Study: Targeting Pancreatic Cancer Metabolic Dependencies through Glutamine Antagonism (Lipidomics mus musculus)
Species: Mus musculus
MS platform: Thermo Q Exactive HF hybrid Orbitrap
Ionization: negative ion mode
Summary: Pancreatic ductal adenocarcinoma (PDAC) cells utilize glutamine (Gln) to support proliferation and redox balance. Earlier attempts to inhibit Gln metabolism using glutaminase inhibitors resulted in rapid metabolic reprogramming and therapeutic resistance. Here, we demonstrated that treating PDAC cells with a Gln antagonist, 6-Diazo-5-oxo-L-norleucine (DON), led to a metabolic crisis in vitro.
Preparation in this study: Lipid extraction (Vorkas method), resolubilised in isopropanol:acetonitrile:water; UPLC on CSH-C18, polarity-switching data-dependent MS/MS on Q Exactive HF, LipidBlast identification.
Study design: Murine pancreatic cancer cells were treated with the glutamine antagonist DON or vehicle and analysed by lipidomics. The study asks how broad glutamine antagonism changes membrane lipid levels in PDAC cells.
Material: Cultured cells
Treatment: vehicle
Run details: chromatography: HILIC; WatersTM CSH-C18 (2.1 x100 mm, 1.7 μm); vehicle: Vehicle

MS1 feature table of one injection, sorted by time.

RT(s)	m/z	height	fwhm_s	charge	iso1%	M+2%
1176	442.1419	1.1e4	13	-	-	-
1176	385.1207	1.0e4	15	-	-	-
1176	376.1078	1.0e4	16	-	-	-
1176	432.1575	1.0e4	13	-	-	-
1176	442.1781	1.0e4	15	-	-	-
1176	375.9639	1.0e4	13	-	-	-
1176	405.1103	1.0e4	9	-	-	-
1176	441.1576	9.7e3	13	-	-	-
1176	387.1116	9.6e3	16	-	-	-
1176	371.0683	9.5e3	13	-	-	-
1176	373.0959	9.4e3	16	-	-	-
1176	440.1627	9.3e3	13	-	-	-
1176	373.1315	9.3e3	13	-	-	-
1176	433.1778	9.0e3	13	-	-	-
1176	363.1122	9.0e3	15	-	-	-
1176	359.1162	8.9e3	8	-	-	-
1176	401.1516	8.8e3	12	-	-	-
1176	415.1312	8.6e3	15	-	-	-
1176	401.1270	8.6e3	15	-	-	-
1176	383.1049	8.5e3	12	-	-	-
1176	419.1260	8.4e3	16	-	-	-
1176	362.1156	8.3e3	15	-	-	-
1176	391.0949	8.3e3	16	-	-	-
1176	359.0807	8.2e3	15	-	-	-
1176	403.1672	8.0e3	10	-	-	-
1176	404.9229	7.7e3	12	-	-	-
1176	379.0949	7.7e3	16	-	-	-
1176	374.0919	7.6e3	13	-	-	-
1176	433.1416	7.5e3	15	-	-	-
1176	403.0946	7.5e3	12	-	-	-
1176	414.1108	7.4e3	13	-	-	-
1176	371.0797	7.3e3	12	-	-	-
1176	429.1467	7.1e3	12	-	-	-
1176	393.1103	7.1e3	15	-	-	-
1176	470.1731	7.0e3	13	-	-	-
1176	376.0948	7.0e3	16	-	-	-
1176	386.1520	7.0e3	12	-	-	-
1176	447.1572	6.9e3	12	-	-	-
1176	355.0734	6.7e3	13	-	-	-
1177	358.9175	1.4e4	32	-	-	-
1177	363.0758	8.9e3	16	-	-	-
1177	365.0911	7.1e3	10	-	-	-
1180	419.2771	9.4e3	13	-	-	-
1180	363.1306	9.2e3	8	-	-	-
1180	435.2718	9.0e3	13	-	-	-
1180	429.2613	8.6e3	9	-	-	-
1181	365.2186	4.6e4	5	-	-	-
1181	363.2032	4.5e4	5	-	-	-
1181	379.1980	4.3e4	5	-	-	-
1181	351.2031	4.2e4	7	-	-	-
1181	375.2032	4.1e4	5	-	-	-
1181	365.1822	4.0e4	5	-	-	-
1181	361.1876	3.9e4	5	-	-	-
1181	360.2036	3.8e4	7	-	-	-
1181	362.2192	3.8e4	7	-	-	-
1181	361.2240	3.7e4	7	-	-	-
1181	351.1668	3.7e4	5	-	-	-
1181	377.2188	3.7e4	7	-	-	-
1181	377.1825	3.6e4	5	-	-	-
1181	351.2395	3.6e4	8	-	-	-
1181	363.1669	3.5e4	5	-	-	-
1181	363.2396	3.5e4	8	-	-	-
1181	379.2345	3.4e4	7	-	-	-
1181	365.2550	3.4e4	8	-	-	-
1181	395.2293	3.3e4	5	-	-	-
1181	391.1982	3.2e4	5	-	-	-
1181	391.2346	3.2e4	7	-	-	-
1181	359.1719	3.2e4	5	-	-	-
1181	376.1984	3.2e4	7	-	-	-
1181	407.2293	3.2e4	5	-	-	-
1181	393.2139	3.1e4	5	-	-	-
1181	359.2083	3.1e4	7	-	-	-
1181	364.1984	3.1e4	5	-	-	-
1181	374.2192	3.0e4	7	-	-	-
1181	362.1828	3.0e4	5	-	-	-
1181	373.1875	3.0e4	5	-	-	-
1181	393.2503	3.0e4	7	-	-	-
1181	389.2189	3.0e4	5	-	-	-
1181	405.2137	2.9e4	5	1	28	-
1181	392.2299	2.9e4	5	-	-	-
1181	378.2140	2.9e4	5	-	-	-
1181	404.2297	2.9e4	5	-	-	-
1181	358.1878	2.8e4	7	-	-	-
1181	390.2142	2.8e4	5	-	-	-
1181	409.2451	2.8e4	7	-	-	-
1181	364.2348	2.8e4	7	-	-	-
1181	376.2348	2.8e4	7	-	-	-
1181	367.1979	2.7e4	5	-	-	-
1181	353.1823	2.7e4	5	-	-	-
1181	353.2188	2.7e4	7	-	-	-
1181	374.1828	2.7e4	7	-	-	-
1181	421.2452	2.6e4	5	-	-	-
1181	408.2246	2.6e4	7	-	-	-
1181	388.2349	2.6e4	8	-	-	-
1181	372.2035	2.6e4	5	-	-	-
1181	375.2396	2.6e4	7	-	-	-
1181	406.2091	2.5e4	5	-	-	-
1181	406.2454	2.5e4	7	-	-	-
1181	420.2248	2.5e4	5	-	-	-
1181	375.1668	2.5e4	5	-	-	-
1181	367.2343	2.5e4	7	-	-	-
1181	360.1672	2.5e4	7	-	-	-
1181	358.2243	2.4e4	8	-	-	-
1181	388.1987	2.4e4	5	-	-	-
1181	403.2346	2.4e4	5	-	-	-
1181	381.2137	2.4e4	7	-	-	-
1181	389.1826	2.4e4	5	-	-	-
1181	422.2404	2.4e4	5	-	-	-
1181	390.2507	2.4e4	8	-	-	-
1181	416.2300	2.4e4	5	-	-	-
1181	423.2246	2.4e4	5	-	-	-
1181	448.2560	2.4e4	5	-	-	-
1181	381.2501	2.3e4	8	-	-	-
1181	434.2402	2.3e4	7	-	-	-
1181	366.2138	2.3e4	5	-	-	-
1181	409.2087	2.3e4	5	-	-	-
1181	419.2296	2.3e4	7	-	-	-
1181	436.2559	2.3e4	7	-	-	-
1181	435.2607	2.2e4	5	-	-	-
1181	418.2457	2.2e4	7	-	-	-
1181	407.1930	2.2e4	5	-	-	-
1181	393.1775	2.2e4	5	-	-	-
1181	435.2244	2.2e4	5	-	-	-
1181	377.2552	2.2e4	8	-	-	-
1181	381.1774	2.2e4	5	-	-	-
1181	432.2247	2.2e4	7	-	-	-
1181	378.1777	2.2e4	5	-	-	-
1181	357.1927	2.2e4	5	-	-	-
1181	360.2399	2.1e4	9	-	-	-
1181	361.1512	2.1e4	7	-	-	-
1181	433.2452	2.1e4	5	-	-	-
1181	407.2659	2.1e4	8	-	-	-
1181	437.2401	2.1e4	8	-	-	-
1181	380.2296	2.1e4	5	-	-	-
1181	402.2141	2.1e4	7	-	-	-
1181	425.2402	2.1e4	5	-	-	-
1181	430.2455	2.1e4	5	-	-	-
1181	402.2504	2.1e4	8	-	-	-
1181	421.2089	2.1e4	7	-	-	-
1181	439.2557	2.0e4	5	-	-	-
1181	395.1928	2.0e4	5	-	-	-
1181	420.2613	2.0e4	8	-	-	-
1181	373.2239	2.0e4	7	-	-	-
1181	380.1933	2.0e4	5	-	-	-
1181	378.2504	2.0e4	8	-	-	-
1181	392.1934	2.0e4	7	-	-	-
1181	411.2245	2.0e4	7	-	-	-
1181	418.2092	2.0e4	5	-	-	-
1181	494.2615	2.0e4	4	-	-	-
1181	449.2403	2.0e4	5	-	-	-
1181	356.2086	2.0e4	7	-	-	-
1181	464.2507	2.0e4	5	-	-	-
1181	423.2609	2.0e4	7	-	-	-
1181	452.2509	2.0e4	5	-	-	-
1181	466.2663	1.9e4	5	-	-	-
1181	450.2353	1.9e4	7	-	-	-
1181	438.2352	1.9e4	7	-	-	-
1181	394.2452	1.9e4	8	-	-	-
1181	387.2397	1.9e4	7	-	-	-
1181	400.2348	1.9e4	5	-	-	-
1181	422.2041	1.9e4	7	-	-	-
1181	453.2351	1.9e4	5	-	-	-
1181	405.2501	1.9e4	7	-	-	-
1181	386.2193	1.9e4	8	-	-	-
1181	463.2559	1.9e4	7	-	-	-
1181	424.2197	1.9e4	7	-	-	-
1181	439.2194	1.8e4	5	-	-	-
1181	352.1983	1.8e4	5	-	-	-
1181	417.2140	1.8e4	7	-	-	-
1181	379.1617	1.8e4	5	-	-	-
1181	372.2398	1.8e4	8	-	-	-
1181	436.2195	1.8e4	7	-	-	-
1181	450.2716	1.8e4	7	-	-	-
1181	434.2038	1.8e4	5	-	-	-
1181	419.1932	1.8e4	5	-	-	-
1181	397.2086	1.8e4	5	-	-	-
1181	481.2663	1.8e4	5	-	-	-
1181	362.2556	1.8e4	11	-	-	-
1181	447.2246	1.8e4	4	-	-	-
1181	364.1620	1.8e4	5	-	-	-
1181	466.2300	1.8e4	7	-	-	-
1181	370.1877	1.7e4	7	-	-	-
1181	389.2554	1.7e4	7	-	-	-
1181	390.1779	1.7e4	7	-	-	-
1181	387.2145	1.7e4	11	-	-	-
1181	411.2608	1.7e4	5	-	-	-
1181	478.2666	1.7e4	7	-	-	-
1181	405.1772	1.7e4	7	-	-	-
1181	451.2558	1.7e4	5	-	-	-
1181	476.2509	1.7e4	5	-	-	-
1181	446.2404	1.7e4	7	-	-	-
1181	404.1934	1.7e4	7	-	-	-
1181	407.2406	1.7e4	5	-	-	-
1181	467.2506	1.7e4	5	-	-	-
1181	462.2355	1.7e4	8	-	-	-
1181	448.2198	1.7e4	5	-	-	-
1181	367.1616	1.7e4	7	-	-	-
1181	359.1830	1.7e4	8	-	-	-
1181	410.2039	1.7e4	5	-	-	-
1181	383.2294	1.7e4	8	-	-	-
